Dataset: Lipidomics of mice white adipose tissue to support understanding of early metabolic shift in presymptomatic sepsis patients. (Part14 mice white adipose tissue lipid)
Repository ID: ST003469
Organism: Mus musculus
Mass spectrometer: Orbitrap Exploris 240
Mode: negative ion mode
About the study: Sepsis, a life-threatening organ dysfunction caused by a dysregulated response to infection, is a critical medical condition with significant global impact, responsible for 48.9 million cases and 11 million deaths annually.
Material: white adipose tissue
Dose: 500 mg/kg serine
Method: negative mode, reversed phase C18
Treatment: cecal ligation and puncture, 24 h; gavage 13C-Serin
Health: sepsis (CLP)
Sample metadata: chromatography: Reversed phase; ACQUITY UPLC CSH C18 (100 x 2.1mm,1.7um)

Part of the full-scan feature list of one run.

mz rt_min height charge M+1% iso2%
384.161 3.04 4.0e5 1 27 -
374.132 3.04 3.9e5 1 25 32
446.331 3.04 3.8e5 1 29 -
440.155 3.04 3.4e5 1 24 64
446.161 3.04 3.4e5 1 21 -
417.207 3.04 3.1e5 1 24 -
476.086 3.04 3.0e5 1 31 69
467.190 3.04 2.6e5 1 29 -
219.892 3.04 2.5e5 - - -
255.233 3.04 2.5e5 - - -
229.920 3.04 2.4e5 - - -
239.949 3.04 2.3e5 - - -
627.442 3.04 2.1e5 1 31 -
636.338 3.04 1.9e5 1 36 44
610.390 3.04 1.8e5 1 47 -
677.424 3.04 1.5e5 1 44 -
546.356 3.05 6.3e5 1 34 8
436.132 3.05 2.8e5 1 22 33
221.889 3.05 2.7e5 - - -
225.897 3.05 2.2e5 - - -
231.917 3.05 1.6e5 - - -
644.105 3.05 1.6e5 - - -
720.482 3.06 2.7e5 1 46 -
726.123 3.09 1.5e5 1 74 32
471.313 3.09 1.4e5 - - -
219.845 3.10 4.9e5 - - -
215.868 3.10 3.1e5 - - -
452.155 3.10 2.6e5 - - -
744.047 3.10 2.3e5 1 66 -
217.866 3.10 1.9e5 - - -
454.152 3.10 1.6e5 - - -
299.002 3.10 1.5e5 - - -
229.874 3.10 1.5e5 - - -
558.356 3.11 8.9e5 1 41 8
522.136 3.11 7.7e5 - - -
486.159 3.11 4.5e5 1 25 -
493.242 3.11 3.4e5 - - -
480.170 3.11 2.7e5 - - -
505.172 3.11 2.0e5 - - -
492.194 3.12 9.2e5 - - -
745.118 3.12 3.3e5 1 60 52
494.191 3.12 2.6e5 1 37 -
655.068 3.12 2.1e5 1 56 60
570.211 3.13 4.9e5 1 27 -
445.275 3.13 3.2e5 1 24 -
457.297 3.13 2.7e5 - - -
523.252 3.13 2.1e5 1 33 -
857.462 3.13 1.8e5 - - -
861.457 3.13 1.8e5 - - -
502.223 3.14 1.0e6 1 31 5
457.226 3.14 7.7e5 1 31 -
632.181 3.14 6.4e5 1 28 6
277.184 3.14 5.5e5 1 17 -
700.168 3.14 4.7e5 1 31 -
772.453 3.14 4.0e5 1 52 20
541.257 3.14 2.5e5 1 31 -
807.576 3.14 2.4e5 - - -
633.488 3.14 2.3e5 1 62 -
378.918 3.14 2.1e5 - - -
1470.180 3.14 2.0e5 1 100 53
508.876 3.14 2.0e5 - - -
669.464 3.14 1.5e5 - - -
648.154 3.14 1.5e5 - - -
959.448 3.14 1.4e5 1 35 -
717.105 3.14 1.4e5 1 59 58
808.572 3.15 1.0e6 1 45 13
297.153 3.15 9.2e5 1 14 7
791.583 3.15 6.9e5 1 55 15
265.148 3.15 5.8e5 1 17 -
281.249 3.15 4.9e5 1 25 -
291.200 3.15 4.1e5 1 15 -
403.306 3.15 3.9e5 1 25 -
440.888 3.15 3.7e5 1 9 -
293.179 3.15 3.4e5 1 21 -
309.174 3.15 3.0e5 1 18 -
305.215 3.15 2.7e5 1 15 -
768.155 3.15 2.4e5 1 26 -
762.425 3.15 2.4e5 1 48 -
310.931 3.15 2.2e5 - - -
353.200 3.15 2.1e5 1 25 -
739.566 3.15 2.1e5 1 51 -
781.557 3.15 1.8e5 1 64 50
843.489 3.15 1.8e5 1 48 51
508.281 3.15 1.8e5 1 27 -
1081.904 3.15 1.8e5 1 66 -
337.205 3.15 1.8e5 - - -
790.586 3.15 1.7e5 - - -
343.994 3.15 1.5e5 - - -
248.900 3.16 2.4e5 - - -
381.174 3.17 2.1e5 - - -
858.462 3.18 1.4e5 - - -
486.159 3.20 5.0e5 1 28 -
480.170 3.20 3.4e5 1 22 -
493.198 3.20 2.5e5 - - -
442.090 3.20 2.3e5 1 31 99
505.172 3.20 1.9e5 1 24 30
522.136 3.21 8.2e5 1 27 11
445.298 3.21 4.1e5 1 22 -
471.313 3.21 3.0e5 1 18 -
516.147 3.21 1.5e5 - - -
516.126 3.22 3.5e5 1 21 -
526.155 3.22 2.4e5 - - -
544.139 3.22 2.3e5 - - -
542.143 3.22 2.2e5 - - -
543.145 3.22 1.8e5 - - -
541.148 3.22 1.5e5 - - -
725.125 3.23 6.8e5 1 59 -
647.109 3.23 6.7e5 1 64 -
744.046 3.23 2.0e5 - - -
680.057 3.24 4.6e5 1 70 47
670.028 3.24 4.2e5 1 57 70
651.103 3.24 4.1e5 - - -
401.263 3.24 2.2e5 - - -
492.109 3.24 1.6e5 - - -
567.088 3.25 8.6e5 1 41 21
571.111 3.25 7.5e5 1 48 66
463.095 3.25 5.2e5 1 49 -
242.943 3.25 4.7e5 - - -
493.242 3.25 4.4e5 1 46 -
593.122 3.25 3.5e5 - - -
512.166 3.25 2.7e5 1 39 27
594.122 3.25 2.3e5 - - -
418.071 3.25 1.6e5 - - -
452.155 3.25 1.5e5 - - -
235.926 3.26 6.8e5 - - -
203.087 3.26 6.6e5 - - -
491.090 3.26 4.4e5 - - -
225.897 3.26 4.3e5 - - -
239.949 3.26 4.0e5 - - -
501.234 3.26 3.9e5 - - -
229.874 3.26 3.5e5 - - -
372.901 3.26 3.0e5 - - -
203.074 3.26 2.6e5 - - -
671.486 3.26 2.5e5 - - -
519.245 3.26 2.3e5 - - -
522.194 3.26 2.2e5 - - -
239.903 3.26 2.2e5 - - -
201.071 3.26 2.0e5 - - -
342.186 3.26 1.7e5 - - -
416.074 3.26 1.7e5 - - -
371.066 3.26 1.5e5 - - -
456.862 3.26 1.5e5 - - -
425.306 3.26 1.4e5 - - -
219.845 3.27 9.3e5 - - -
456.131 3.27 8.1e5 1 39 69
210.950 3.27 7.4e5 - - -
215.868 3.27 6.5e5 - - -
249.978 3.27 4.6e5 - - -
217.866 3.27 4.5e5 - - -
670.352 3.27 3.9e5 1 67 87
680.381 3.27 3.4e5 1 63 64
446.238 3.27 3.4e5 - - -
229.921 3.27 3.3e5 - - -
502.138 3.27 3.3e5 - - -
570.846 3.27 2.5e5 - - -
231.918 3.27 2.5e5 - - -
504.135 3.27 2.4e5 - - -
365.884 3.27 2.4e5 - - -
419.240 3.27 2.1e5 - - -
370.181 3.27 1.9e5 - - -
257.819 3.27 1.9e5 - - -
454.135 3.27 1.8e5 - - -
528.171 3.27 1.5e5 - - -
402.095 3.27 1.5e5 - - -
410.125 3.27 1.5e5 - - -
271.921 3.27 1.4e5 - - -
256.955 3.28 6.8e5 - - -
221.842 3.28 6.1e5 - - -
736.519 3.28 5.4e5 1 49 -
221.025 3.28 4.2e5 - - -
466.159 3.28 3.6e5 1 26 33
629.265 3.28 2.9e5 - - -
455.134 3.28 2.3e5 - - -
627.268 3.28 1.9e5 - - -
255.822 3.28 1.8e5 - - -
224.028 3.28 1.7e5 - - -
404.092 3.28 1.7e5 - - -
297.047 3.29 4.8e5 1 18 -
734.475 3.29 3.6e5 1 35 -
595.100 3.29 2.7e5 - - -
745.117 3.29 2.0e5 1 74 -
596.101 3.29 1.7e5 1 54 -
227.894 3.29 1.6e5 - - -
225.025 3.29 1.4e5 - - -
670.028 3.30 3.6e5 - - -
652.104 3.30 1.9e5 1 61 -
223.839 3.30 1.4e5 - - -
448.099 3.32 2.2e5 - - -
731.066 3.33 4.3e5 1 64 56
821.116 3.34 1.9e5 1 72 67
641.107 3.35 2.9e5 1 65 -
530.143 3.36 9.7e5 1 24 89
785.092 3.36 5.5e5 1 58 38
540.171 3.36 4.5e5 1 24 62
459.313 3.36 3.7e5 1 25 -
805.993 3.36 2.6e5 1 50 70
534.136 3.36 2.5e5 - - -
474.115 3.36 1.7e5 1 29 32
707.076 3.36 1.7e5 1 60 77
572.372 3.36 1.5e5 1 35 -
473.251 3.37 2.0e5 1 27 -
482.146 3.37 1.7e5 1 42 62
494.105 3.38 1.9e5 - - -
205.840 3.41 4.2e5 - - -
209.834 3.42 1.7e5 - - -
630.007 3.42 1.7e5 1 46 85
207.837 3.44 4.3e5 - - -
734.019 3.44 3.1e5 1 69 -
621.111 3.44 2.5e5 1 61 39
640.036 3.44 2.5e5 1 41 62
341.049 3.44 2.3e5 - - -
744.046 3.45 6.1e5 1 63 -
754.074 3.45 3.8e5 1 60 -
297.047 3.45 1.8e5 - - -
1278.185 3.46 3.5e5 1 54 43
796.008 3.46 2.0e5 1 63 98
770.107 3.46 1.8e5 - - -
769.033 3.46 1.7e5 1 70 -
201.071 3.46 1.6e5 - - -
956.261 3.46 1.5e5 - - -
806.038 3.46 1.5e5 1 68 -
203.087 3.47 5.8e5 - - -
1276.185 3.47 3.1e5 - - -
639.127 3.47 2.1e5 1 53 -
701.027 3.47 1.8e5 1 51 58
771.109 3.47 1.8e5 1 64 -
203.074 3.47 1.7e5 - - -
589.070 3.47 1.6e5 - - -
628.359 3.47 1.6e5 - - -
596.101 3.47 1.6e5 1 40 -
824.043 3.47 1.6e5 1 55 -
593.122 3.48 5.1e5 1 58 31
710.476 3.48 4.8e5 1 46 -
683.135 3.48 2.1e5 1 61 70
532.139 3.48 1.9e5 - - -
708.461 3.48 1.5e5 - - -
595.099 3.49 1.9e5 - - -
704.486 3.49 1.8e5 1 52 -
560.152 3.51 8.6e5 1 32 18
610.194 3.51 4.2e5 1 47 72
600.165 3.51 4.0e5 1 51 85
484.332 3.51 3.6e5 - - -
553.316 3.51 3.3e5 - - -
579.164 3.51 1.9e5 - - -
475.300 3.51 1.9e5 - - -
620.223 3.51 1.8e5 1 30 25
570.181 3.51 1.8e5 1 37 21
554.163 3.51 1.6e5 - - -
717.105 3.52 6.6e5 1 67 53
557.291 3.52 4.8e5 1 31 -
601.298 3.52 3.3e5 1 29 -
770.016 3.52 3.1e5 1 52 50
734.096 3.52 2.3e5 1 64 51
707.076 3.53 7.9e5 1 53 77
785.092 3.53 4.7e5 1 67 53
732.460 3.53 3.8e5 1 57 -
759.987 3.53 3.1e5 1 65 76
261.892 3.53 2.5e5 - - -
741.062 3.53 2.0e5 - - -
742.063 3.53 1.6e5 1 76 -
489.111 3.57 1.4e5 1 50 31
700.002 3.58 2.9e5 1 44 62
681.078 3.58 2.3e5 1 52 48
461.251 3.58 2.3e5 1 20 -
462.115 3.58 1.5e5 1 30 -
460.118 3.58 1.4e5 - - -
470.146 3.59 1.8e5 1 38 65
734.476 3.60 3.3e5 1 39 17
830.497 3.60 3.2e5 1 54 14
590.260 3.60 1.9e5 1 32 67
558.175 3.62 6.4e5 1 32 94
487.345 3.62 2.3e5 1 26 -
568.204 3.62 2.2e5 1 32 68
562.169 3.62 1.9e5 1 29 -
621.111 3.62 1.7e5 1 42 -
640.036 3.62 1.6e5 1 49 60
730.468 3.63 2.4e5 1 45 -
658.445 3.63 1.6e5 1 37 -
707.498 3.64 2.8e5 1 42 11
263.889 3.65 1.5e5 - - -
558.153 3.66 2.3e5 1 24 -
729.471 3.68 2.5e5 - - -
466.171 3.70 3.6e5 - - -
468.168 3.70 2.2e5 - - -
798.528 3.71 2.0e5 - - -
708.461 3.72 6.1e5 1 43 -
855.047 3.72 1.6e5 - - -
814.030 3.73 9.0e5 - - -
538.411 3.73 8.6e5 1 29 -
870.047 3.73 6.8e5 1 61 45
848.009 3.73 6.2e5 - - -
878.077 3.73 5.6e5 - - -
624.425 3.73 5.3e5 1 46 -
562.388 3.73 2.8e5 1 55 -
910.094 3.73 2.3e5 1 62 -
865.502 3.74 6.0e5 1 49 -
841.172 3.74 4.9e5 1 54 -
298.047 3.74 4.1e5 - - -
203.074 3.74 3.8e5 - - -
773.143 3.74 3.4e5 1 49 52
709.169 3.74 2.9e5 - - -
754.177 3.74 2.9e5 - - -
783.096 3.74 2.8e5 1 71 61
763.156 3.74 2.5e5 1 77 61
771.146 3.74 2.3e5 - - -
841.071 3.74 2.3e5 1 66 72
507.121 3.74 2.2e5 - - -
850.007 3.74 2.1e5 - - -
815.153 3.74 2.1e5 1 55 -
686.477 3.74 1.7e5 - - -
1106.331 3.74 1.5e5 - - -
203.087 3.75 8.5e5 - - -
746.167 3.75 8.1e5 1 57 41
1438.316 3.75 7.4e5 1 126 88
844.014 3.75 6.6e5 1 66 -
224.027 3.75 6.0e5 - - -
225.025 3.75 5.2e5 - - -
1437.315 3.75 4.2e5 - - -
806.042 3.75 4.1e5 1 60 -
849.123 3.75 3.6e5 1 55 86
833.041 3.75 3.6e5 1 60 43
896.081 3.75 2.8e5 1 60 80
797.164 3.75 2.8e5 1 76 -
357.013 3.75 2.8e5 - - -
773.069 3.75 2.3e5 - - -
1419.269 3.75 2.0e5 - - -
772.146 3.75 1.9e5 - - -
248.900 3.75 1.9e5 - - -
800.091 3.75 1.8e5 - - -
775.067 3.75 1.8e5 1 68 -
201.071 3.75 1.6e5 - - -
854.046 3.75 1.6e5 - - -
856.050 3.75 1.4e5 - - -
845.080 3.75 1.4e5 - - -
868.048 3.76 8.1e5 1 61 -
447.064 3.76 4.7e5 1 46 -
879.077 3.76 3.9e5 1 65 42
815.030 3.76 3.6e5 1 26 -
867.129 3.76 3.0e5 1 55 47
886.052 3.76 2.7e5 1 59 86
826.100 3.76 2.6e5 1 67 -
843.149 3.76 2.5e5 1 76 34
445.084 3.76 2.0e5 - - -
846.011 3.77 1.0e6 1 48 -
816.070 3.77 5.5e5 1 60 -
824.060 3.77 4.4e5 1 50 -
1180.337 3.77 3.9e5 - - -
849.009 3.77 3.0e5 - - -
586.388 3.77 2.5e5 - - -
1181.339 3.79 5.2e5 1 74 58
710.476 3.79 4.3e5 1 56 -
831.043 3.79 4.0e5 1 67 -
647.128 3.79 2.3e5 1 60 -
645.130 3.79 2.2e5 - - -
744.047 3.80 7.5e5 1 65 73
725.120 3.80 6.3e5 1 51 44
754.075 3.80 6.1e5 1 70 57
483.348 3.80 3.1e5 1 37 -
736.016 3.80 2.9e5 1 49 38
479.224 3.80 2.7e5 - - -
646.130 3.80 2.5e5 - - -
669.120 3.80 2.3e5 - - -
734.018 3.80 2.0e5 - - -
670.120 3.80 1.9e5 1 69 -
591.118 3.80 1.9e5 - - -
735.018 3.80 1.7e5 - - -
572.107 3.81 3.6e5 1 35 -
806.497 3.81 3.0e5 1 50 21
576.146 3.81 1.9e5 - - -
593.117 3.81 1.4e5 1 43 -
660.460 3.82 1.6e5 - - -
544.157 3.83 2.6e5 1 26 97
554.186 3.83 1.4e5 - - -
209.834 3.84 1.6e5 - - -
570.174 3.85 2.1e5 1 33 102
784.068 3.88 4.2e5 1 76 54
774.039 3.88 2.7e5 1 68 75
755.115 3.88 2.2e5 1 70 43
261.892 3.88 2.1e5 - - -
721.125 3.88 1.8e5 1 60 76
504.135 3.88 1.5e5 - - -
205.840 3.89 4.4e5 - - -
207.837 3.91 4.7e5 - - -
299.002 3.91 2.2e5 - - -
474.362 3.92 3.3e5 1 27 -
841.501 3.93 4.0e5 1 62 16
544.158 3.95 1.1e6 1 27 98
554.187 3.95 5.6e5 1 24 57
473.329 3.95 4.0e5 1 25 -
548.151 3.95 3.3e5 1 28 -
590.162 3.95 1.9e5 1 40 26
263.889 3.95 1.7e5 - - -
598.193 3.95 1.6e5 1 38 62
783.113 3.95 1.6e5 1 64 44
589.298 3.95 1.6e5 1 30 -
545.291 3.95 1.5e5 1 34 -
715.125 3.96 7.4e5 1 65 48
782.497 3.96 3.5e5 1 40 12
580.180 3.98 2.0e5 1 33 70
709.513 3.98 1.6e5 1 34 -
